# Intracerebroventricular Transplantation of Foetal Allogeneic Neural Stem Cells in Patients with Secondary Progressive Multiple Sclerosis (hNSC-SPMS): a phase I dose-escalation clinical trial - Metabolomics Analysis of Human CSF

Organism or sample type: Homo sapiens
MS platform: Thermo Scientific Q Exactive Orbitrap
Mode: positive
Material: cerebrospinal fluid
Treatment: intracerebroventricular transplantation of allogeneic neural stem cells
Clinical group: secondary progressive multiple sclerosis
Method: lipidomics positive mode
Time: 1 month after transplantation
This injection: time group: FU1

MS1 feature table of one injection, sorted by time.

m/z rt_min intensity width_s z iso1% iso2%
422.8749 0.18 2.6e5 9 - - -
542.7858 0.18 2.1e5 7 - - -
151.0478 0.18 1.9e5 7 - - -
318.9698 0.18 1.8e5 7 - - -
470.6894 0.20 2.6e5 7 - - -
540.7885 0.20 2.4e5 7 - - -
646.7858 0.20 2.2e5 7 - - -
205.0574 0.20 1.7e5 10 - - -
221.9128 0.20 1.6e5 7 - - -
142.9005 0.20 1.2e5 7 - - -
584.7497 0.22 2.2e5 14 - - -
442.7912 0.22 2.2e5 11 - - -
502.7467 0.22 2.1e5 9 - - -
384.8323 0.22 2.1e5 12 - - -
206.0717 0.22 2.0e5 10 - - -
560.7051 0.22 1.7e5 6 - - -
525.8810 0.22 1.6e5 9 - - -
528.7885 0.22 1.5e5 11 - - -
582.7520 0.22 1.4e5 9 - - -
420.7437 0.22 1.3e5 7 - - -
666.7531 0.24 2.1e5 10 - - -
830.7613 0.24 1.7e5 7 - - -
642.7082 0.24 1.6e5 7 - - -
504.7440 0.24 1.6e5 7 - - -
644.7056 0.24 1.3e5 7 - - -
308.9546 0.26 2.5e5 9 - - -
214.8361 0.26 1.5e5 7 - - -
148.9822 0.26 1.5e5 9 - - -
496.9295 0.29 2.6e5 10 - - -
680.7005 0.29 2.6e5 7 - - -
487.1094 0.29 2.6e5 22 - - -
564.7832 0.29 2.5e5 9 - - -
792.6228 0.29 2.5e5 7 - - -
780.7560 0.29 2.5e5 9 - - -
922.7148 0.29 2.4e5 6 - - -
840.7120 0.29 2.4e5 9 - - -
472.8851 0.29 2.4e5 9 - - -
704.7446 0.29 2.3e5 9 - - -
474.8819 0.29 2.1e5 9 - - -
412.7561 0.29 2.0e5 7 - - -
